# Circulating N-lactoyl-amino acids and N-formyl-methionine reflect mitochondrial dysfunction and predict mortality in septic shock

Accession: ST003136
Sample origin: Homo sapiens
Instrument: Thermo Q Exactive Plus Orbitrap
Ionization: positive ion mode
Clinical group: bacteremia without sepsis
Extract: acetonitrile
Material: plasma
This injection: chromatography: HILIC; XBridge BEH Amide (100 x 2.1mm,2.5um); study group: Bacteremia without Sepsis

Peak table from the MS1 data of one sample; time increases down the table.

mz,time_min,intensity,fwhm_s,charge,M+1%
386.124,5.06,1.1e5,16,-,-
383.116,5.08,1.3e6,14,1,16
304.082,5.08,1.2e6,5,1,30
142.086,5.08,7.0e5,7,-,-
344.098,5.08,5.5e5,5,-,-
157.097,5.08,5.1e5,12,-,-
385.147,5.08,4.1e5,7,-,-
401.141,5.08,3.8e5,6,1,35
496.238,5.08,3.7e5,3,-,-
393.117,5.08,3.6e5,7,-,-
145.097,5.08,3.6e5,6,-,-
292.150,5.08,3.5e5,6,-,-
160.108,5.08,3.1e5,5,-,-
98.060,5.08,2.8e5,12,-,-
150.000,5.08,1.7e5,5,-,-
304.991,5.08,1.4e5,6,-,-
71.073,5.08,1.4e5,6,-,-
359.134,5.08,1.4e5,9,-,-
288.155,5.08,8.7e4,9,-,-
224.044,5.08,8.1e4,10,-,-
389.136,5.10,1.5e6,14,-,-
174.124,5.10,1.3e6,7,-,-
116.056,5.10,1.0e6,9,-,-
227.064,5.10,5.6e5,7,-,-
288.084,5.10,4.7e5,5,-,-
230.113,5.10,4.4e5,5,-,-
221.063,5.10,4.2e5,14,-,-
359.124,5.10,4.1e5,17,-,-
398.202,5.10,4.0e5,5,-,-
177.087,5.10,3.8e5,9,-,-
209.062,5.10,3.6e5,7,-,-
147.044,5.10,3.3e5,9,-,-
418.132,5.10,3.2e5,7,1,39
209.082,5.10,2.9e5,10,-,-
227.083,5.10,2.4e5,14,-,-
399.137,5.10,2.3e5,6,-,-
396.126,5.10,2.3e5,14,-,-
187.071,5.10,2.1e5,6,-,-
98.035,5.10,2.1e5,8,-,-
223.040,5.10,2.0e5,5,-,-
189.094,5.10,1.7e5,6,-,-
218.092,5.10,1.6e5,8,-,-
333.144,5.10,1.3e5,27,-,-
90.091,5.10,9.3e4,5,-,-
219.027,5.12,1.5e6,16,-,-
295.129,5.12,1.1e6,6,1,17
165.076,5.12,1.0e6,6,-,-
123.044,5.12,8.2e5,14,-,-
118.122,5.12,6.6e5,9,-,-
531.205,5.12,6.3e5,5,-,-
526.250,5.12,5.2e5,3,-,-
129.055,5.12,4.9e5,7,-,-
147.065,5.12,4.9e5,6,-,-
111.044,5.12,3.6e5,6,-,-
203.139,5.12,3.4e5,6,-,-
200.113,5.12,2.4e5,6,-,-
99.044,5.12,2.2e5,9,-,-
83.049,5.12,1.9e5,8,-,-
209.092,5.12,1.7e5,7,-,-
241.080,5.12,1.4e5,8,-,-
264.090,5.12,1.4e5,14,-,-
99.067,5.12,1.1e5,15,-,-
187.079,5.12,8.3e4,8,-,-
218.114,5.14,1.3e6,6,-,-
142.063,5.14,1.1e6,5,-,-
150.077,5.14,7.2e5,6,-,-
333.177,5.14,7.0e5,5,-,-
399.126,5.14,6.7e5,7,-,-
509.163,5.14,4.9e5,5,-,-
96.068,5.14,4.3e5,5,-,-
395.156,5.14,4.2e5,14,-,-
86.060,5.14,3.8e5,14,-,-
159.076,5.14,3.7e5,6,-,-
91.054,5.14,3.5e5,15,-,-
273.058,5.14,3.5e5,5,-,-
221.113,5.14,2.9e5,6,-,-
186.076,5.14,2.7e5,6,-,-
504.207,5.14,2.7e5,5,-,-
394.171,5.14,2.5e5,5,-,-
220.118,5.14,2.0e5,6,-,-
262.140,5.14,1.8e5,5,-,-
283.116,5.14,1.8e5,5,-,-
288.040,5.14,1.5e5,6,-,-
249.085,5.14,1.4e5,12,-,-
210.078,5.14,1.4e5,9,-,-
115.062,5.14,1.2e5,7,-,-
116.092,5.14,1.1e5,9,-,-
301.118,5.14,9.9e4,13,-,-
535.251,5.14,9.8e4,6,-,-
103.050,5.14,8.5e4,13,-,-
164.074,5.15,1.5e6,6,-,-
166.087,5.15,1.5e6,19,-,-
150.058,5.15,1.4e6,15,1,6
201.087,5.15,9.7e5,6,-,-
397.122,5.15,9.3e5,14,-,-
391.102,5.15,8.9e5,14,1,14
225.047,5.15,8.8e5,14,-,-
111.055,5.15,8.0e5,9,-,-
133.061,5.15,7.5e5,6,-,-
115.050,5.15,7.1e5,5,-,-
